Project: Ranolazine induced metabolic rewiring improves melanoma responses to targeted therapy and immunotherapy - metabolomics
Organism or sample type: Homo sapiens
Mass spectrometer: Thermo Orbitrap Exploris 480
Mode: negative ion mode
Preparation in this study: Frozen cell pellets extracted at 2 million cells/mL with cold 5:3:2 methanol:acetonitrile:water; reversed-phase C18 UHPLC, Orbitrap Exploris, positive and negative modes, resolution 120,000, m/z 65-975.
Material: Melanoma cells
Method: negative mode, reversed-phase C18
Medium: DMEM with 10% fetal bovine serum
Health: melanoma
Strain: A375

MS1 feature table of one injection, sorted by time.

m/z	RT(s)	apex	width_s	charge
831.694	198	2.2e5	2	1
786.672	198	1.9e5	4	-
497.218	198	1.1e5	3	-
227.399	199	6.7e5	2	-
406.315	199	2.3e5	4	-
874.652	199	2.2e5	3	-
515.431	199	1.3e5	4	-
729.553	199	1.2e5	2	-
611.329	199	1.2e5	2	-
396.285	199	1.9e5	4	-
160.937	199	1.2e5	25	-
111.000	199	7.7e4	2	-
618.484	200	8.7e4	5	-
787.673	200	8.7e4	5	-
106.041	200	2.3e5	1	-
125.899	200	6.6e4	5	-
98.320	200	1.8e5	1	-
171.067	200	1.5e5	2	-
394.298	200	9.7e4	2	-
341.197	200	9.6e4	3	-
477.289	200	1.9e5	3	-
333.280	200	9.7e4	2	-
366.221	201	7.5e4	5	-
180.034	201	3.1e5	18	-
129.056	201	1.4e5	1	-
179.056	201	6.5e4	7	-
687.596	201	5.3e4	3	-
777.556	202	7.9e4	6	-
125.900	202	7.9e4	7	-
126.905	202	7.5e4	2	-
313.165	202	6.8e4	6	-
185.118	202	5.8e4	2	-
241.217	202	5.6e4	3	-
291.200	202	4.9e4	3	-
159.939	202	4.6e5	36	-
106.041	202	3.2e5	2	-
114.949	202	1.4e5	8	-
688.581	202	1.1e5	3	-
168.989	202	7.3e4	7	-
133.992	202	7.0e4	7	-
84.009	202	6.4e4	6	-
98.819	202	5.1e4	4	-
569.329	202	2.4e5	7	-
365.164	202	1.6e5	13	-
571.326	202	1.4e5	4	-
196.029	202	1.3e5	5	-
615.360	202	7.7e4	6	-
429.244	202	6.0e4	6	-
239.060	202	5.9e4	6	-
137.941	202	5.7e4	6	-
701.594	202	3.7e5	26	1
679.546	202	2.8e5	8	-
104.331	202	1.8e5	4	-
441.263	202	1.3e5	7	-
597.368	202	1.1e5	6	-
172.958	202	1.0e5	6	-
100.827	202	7.7e4	2	-
198.932	202	7.5e4	5	-
465.307	202	7.5e4	9	-
266.151	202	7.2e4	5	-
421.300	202	7.0e4	3	-
394.298	202	6.7e4	1	-
243.087	202	5.9e4	4	-
279.127	202	4.9e4	5	-
227.400	203	4.0e5	6	-
399.252	203	1.3e5	6	-
760.521	203	1.1e5	7	-
189.059	203	6.0e4	4	-
773.533	203	5.4e4	4	-
449.295	203	1.1e5	6	-
143.071	203	5.7e4	2	-
443.242	203	4.0e5	9	1
653.459	203	2.6e5	22	1
295.264	203	1.9e5	3	-
755.527	203	1.4e5	8	-
570.331	203	1.4e5	6	-
653.573	203	1.2e5	2	1
707.487	203	1.2e5	4	-
535.403	203	1.2e5	8	-
647.306	203	1.0e5	3	-
443.260	203	9.7e4	3	-
731.437	203	9.3e4	8	-
461.203	203	9.1e4	6	-
551.362	203	8.9e4	11	-
456.235	203	7.9e4	5	-
864.563	203	7.3e4	4	-
513.355	203	6.3e4	19	-
585.360	203	6.3e4	5	-
115.921	203	5.9e4	8	-
681.553	203	5.9e4	4	-
900.570	203	5.8e4	4	-
611.329	203	5.6e4	7	-
257.139	203	5.4e4	4	-
167.837	203	5.1e4	7	-
656.459	203	5.1e4	5	-
883.534	203	4.9e4	5	-
227.402	204	3.0e5	2	-
393.256	204	9.7e4	3	-
446.170	204	7.8e4	14	-
513.365	204	7.6e4	4	-
131.990	204	6.3e4	7	-
119.933	204	5.2e4	6	-
126.965	204	7.9e4	10	-
229.108	204	7.5e4	4	-
424.274	204	6.5e4	6	-
670.301	204	5.9e4	5	-
759.519	204	2.8e5	5	-
429.213	204	2.6e5	5	-
397.255	204	2.4e5	27	-
889.572	204	1.9e5	10	-
445.239	204	1.2e5	7	-
429.195	204	8.4e4	4	-
309.174	204	6.5e4	10	-
260.129	204	5.8e4	2	-
359.296	204	2.3e5	2	1
590.339	204	1.6e5	6	-
612.385	204	8.0e4	4	-
126.905	204	7.1e4	1	-
136.893	204	6.9e4	1	-
242.176	204	5.5e4	2	-
538.377	204	4.9e4	12	-
215.033	205	5.9e4	2	-
302.073	205	5.3e4	2	-
80.917	205	7.2e4	12	-
756.530	205	6.1e4	5	-
136.863	205	5.6e4	3	-
138.020	205	5.1e4	3	-
680.550	205	1.4e5	6	-
160.943	205	5.9e4	11	-
420.151	205	5.7e4	4	-
572.328	205	5.5e4	4	-
157.052	206	2.3e5	1	-
824.647	206	6.3e4	5	-
248.973	206	2.3e5	48	-
145.052	207	1.2e5	2	-
449.340	207	3.1e5	5	1
227.401	207	2.0e5	3	-
92.025	207	5.1e4	2	-
474.388	207	1.3e5	7	-
134.897	207	8.1e4	1	-
137.941	207	5.0e4	4	-
459.369	208	1.3e5	5	-
473.385	208	4.3e5	8	-
116.926	208	2.5e5	2	-
180.034	208	2.3e5	5	-
143.991	208	1.1e5	13	-
392.284	208	7.0e4	15	-
669.298	209	1.1e5	7	-
157.052	209	5.4e5	1	-
159.067	209	3.3e5	1	-
171.067	209	2.6e5	2	-
68.014	209	2.4e5	2	-
66.010	209	2.3e5	1	-
69.009	209	1.0e5	2	-
143.036	209	8.5e4	1	-
183.067	209	6.4e4	2	-
418.344	209	6.7e4	6	-
155.002	210	2.7e5	9	-
537.383	210	3.3e5	14	-
680.478	210	1.0e5	4	-
229.108	210	5.5e4	10	-
883.534	210	5.2e4	5	-
756.529	210	5.1e4	3	-
612.382	210	4.9e4	6	-
353.200	210	5.3e4	7	-
121.944	211	8.9e4	14	-
248.080	211	8.6e4	9	-
631.341	211	5.2e5	2	1
678.553	211	4.2e5	17	-
159.939	211	4.1e5	4	-
641.370	211	3.0e5	2	1
391.315	211	2.9e5	17	-
821.647	211	2.1e5	10	1
713.300	211	1.8e5	2	1
658.360	211	1.6e5	2	1
485.271	211	1.4e5	7	-
875.566	211	1.3e5	3	-
596.348	211	1.2e5	4	-
848.666	211	1.2e5	1	1
377.299	211	1.1e5	15	-
890.575	211	9.3e4	1	-
535.413	211	8.8e4	4	-
376.279	211	8.7e4	1	-
585.529	211	6.4e4	10	-
385.311	211	6.0e4	2	-
521.387	211	6.0e4	4	-
241.217	211	5.4e4	12	-
656.459	211	5.3e4	15	-
411.234	211	5.1e4	5	-
655.385	211	5.3e5	2	1
704.569	211	2.4e5	14	1
227.399	211	2.3e5	3	-
367.244	211	2.3e5	11	1
614.358	211	2.1e5	14	-
366.250	211	1.4e5	14	-
369.301	211	7.6e4	2	-
329.288	211	6.7e4	8	-
538.387	211	5.9e4	4	-
703.598	211	5.2e4	7	-
352.206	212	5.1e4	3	-
365.247	213	6.2e5	15	-
128.010	213	5.1e5	11	1
391.306	213	3.8e5	25	-
92.928	213	2.6e5	10	-
146.966	213	1.3e5	10	-
218.852	213	7.2e4	12	-
343.267	213	6.5e4	7	-
306.201	213	6.5e4	2	-
401.141	213	6.4e4	2	-
99.009	213	5.0e4	12	-
913.581	213	6.8e5	9	1
135.895	213	6.5e5	2	1
534.409	213	5.9e5	20	-
343.171	213	4.3e5	19	-
849.550	213	4.3e5	7	1
161.914	213	3.6e5	19	-
132.900	213	3.1e5	2	-
180.034	213	2.8e5	6	-
217.854	213	2.6e5	14	-
119.947	213	2.3e5	14	-
579.358	213	1.3e5	1	-
214.859	213	1.3e5	8	-
823.645	213	1.1e5	4	-
155.866	213	1.0e5	1	-
153.869	213	9.5e4	2	-
196.029	213	8.7e4	2	-
215.033	213	8.0e4	4	-
876.569	213	7.8e4	4	-
418.344	213	7.3e4	6	-
797.534	213	6.9e4	8	-
389.323	213	6.7e4	12	-
269.249	213	6.5e4	3	-
487.268	213	5.3e4	15	-
864.567	213	4.9e4	6	-
201.957	213	9.1e4	2	-
276.058	213	6.0e4	14	-
157.052	214	4.0e5	1	-
171.067	214	4.0e5	2	-
159.067	214	2.3e5	1	-
145.051	214	1.3e5	1	-
525.201	214	5.1e4	9	-
87.009	215	2.4e5	2	-
269.212	215	4.9e4	5	-
851.556	215	5.0e4	9	-
182.989	215	2.3e5	22	-
407.293	216	2.4e5	3	1
431.338	216	2.3e5	3	1
176.884	216	7.6e4	6	-
127.001	216	5.0e5	18	-
87.009	216	3.8e5	1	-
160.937	216	1.5e5	21	-
477.359	216	7.1e4	2	-
156.945	216	2.4e5	43	-
174.887	216	2.1e5	12	-
218.965	216	7.1e4	5	-
197.022	216	4.9e4	15	-
229.067	217	1.1e5	20	-
198.932	217	5.4e4	9	-
159.939	217	5.5e5	15	-
256.997	217	1.9e5	12	-
256.846	217	1.9e5	8	-
162.914	217	6.6e4	12	-
351.221	217	5.0e4	3	-
94.925	217	1.7e5	22	-
201.906	217	1.7e5	12	-
136.863	217	6.3e4	8	-
342.173	218	6.5e4	11	-
259.013	218	7.0e4	11	-
261.057	218	5.2e4	11	-
92.928	218	2.3e5	12	-
369.258	218	4.9e4	18	-
589.469	219	1.5e5	3	1
421.148	219	1.1e5	10	-
68.174	219	9.0e4	2	-
368.241	219	8.2e4	2	-
925.845	219	6.2e4	4	1
691.537	219	5.5e4	2	-
817.623	219	5.4e4	3	-
524.352	219	5.1e4	3	-
87.009	219	4.3e5	3	-
641.573	219	2.8e5	2	1
429.213	219	6.9e4	5	-
383.190	219	6.6e4	3	-
445.372	219	5.2e5	3	1
319.241	219	4.5e5	2	1
329.270	219	4.2e5	3	1
589.518	219	3.9e5	2	1
351.252	219	3.4e5	4	1
757.657	219	2.8e5	4	1
277.051	219	2.7e5	24	-
227.400	219	2.3e5	5	-
423.182	219	1.7e5	4	1
70.816	219	1.0e5	3	-
112.955	219	5.5e4	5	-
341.223	220	4.1e5	3	1
523.349	220	1.7e5	4	-
160.935	220	1.1e5	5	-
345.282	220	8.1e4	3	-
342.178	220	1.4e5	8	-
158.950	220	6.2e4	6	-
347.094	220	6.1e4	8	-
106.041	221	3.6e5	1	-
879.636	221	1.9e5	2	1
585.528	221	6.3e4	2	-
441.263	221	5.8e4	7	-
713.300	221	5.4e5	3	1
658.360	221	2.5e5	2	1
309.280	221	2.1e5	4	1
72.821	221	7.0e4	2	-
70.149	221	5.9e4	2	-
133.052	222	6.2e5	2	-
66.010	222	1.5e5	2	-
69.009	222	1.2e5	2	-
99.020	222	8.1e4	2	-
222.125	222	6.9e4	6	-
389.326	222	5.3e4	2	-
128.010	222	4.5e5	2	-
419.151	222	2.4e5	20	-
276.054	222	7.4e4	7	-
342.173	222	6.5e4	5	-
167.837	222	6.4e4	4	-
157.052	222	4.2e5	2	-
171.067	222	3.8e5	1	-
155.036	222	1.4e5	2	-
169.052	222	1.1e5	2	-
205.073	222	5.7e4	2	-
158.871	222	5.7e4	11	-
114.020	223	1.4e5	10	-
114.936	223	8.3e4	13	-
116.931	223	2.1e5	6	-
273.075	223	5.9e4	10	-
535.403	224	7.9e4	3	-
112.955	224	6.7e4	5	-
305.197	224	4.5e5	6	-
425.185	224	1.3e5	6	-
449.295	224	1.0e5	4	-
389.326	224	5.5e4	3	-
365.219	224	6.8e5	6	1
221.121	224	5.3e5	19	-
154.966	224	2.4e5	12	-
467.287	224	1.8e5	7	1
785.670	224	1.2e5	4	-
175.080	224	1.0e5	21	-
618.485	224	7.4e4	3	-
240.077	224	7.2e4	7	-
281.249	224	6.2e4	12	-
390.870	224	5.8e4	5	-
255.087	224	5.6e4	4	-
585.528	224	5.4e4	2	-
703.599	224	5.2e4	5	-
392.309	224	9.0e4	6	-
200.986	224	8.3e4	5	-
198.932	224	5.7e4	3	-
87.009	225	5.7e5	7	-
103.004	225	2.3e5	4	-
84.028	225	1.8e5	8	-
129.019	225	1.6e5	5	-
237.098	225	6.6e4	6	-
164.035	225	5.8e4	2	-
243.932	225	5.4e4	3	-
136.863	225	9.0e4	1	-
189.059	225	7.0e4	6	-
169.051	225	6.2e4	2	-
230.916	225	5.7e4	2	-
210.044	225	2.3e5	2	-
231.932	225	1.2e5	5	-
229.108	225	1.1e5	3	-
159.030	225	1.0e5	7	-
460.077	225	7.3e4	12	-
447.271	225	6.0e4	4	-
155.916	225	5.2e4	5	-
173.046	225	4.5e5	4	-
351.252	225	2.8e5	3	1
134.865	225	2.6e5	4	-
288.073	225	2.2e5	4	-
207.106	225	1.4e5	5	-
104.954	225	1.4e5	3	-
93.001	225	1.2e5	8	-
597.368	225	1.1e5	2	-
273.098	225	1.1e5	4	-
215.051	225	1.1e5	5	-
273.134	225	1.0e5	3	-
298.070	225	9.9e4	2	-
607.422	225	9.2e4	3	-
213.077	225	8.0e4	3	-
175.043	225	7.8e4	2	-
115.004	225	7.8e4	8	-
557.418	225	7.8e4	2	-
221.082	225	7.3e4	2	-
271.119	225	7.1e4	5	-
287.114	225	7.1e4	4	-
184.916	225	7.0e4	2	-
257.139	225	6.8e4	8	-
121.944	225	6.7e4	4	-
97.066	225	6.7e4	3	-
362.875	225	6.3e4	2	-
851.556	225	5.7e4	5	-
257.947	225	5.6e4	4	-
241.073	225	5.4e4	6	-
244.083	225	5.2e4	2	-
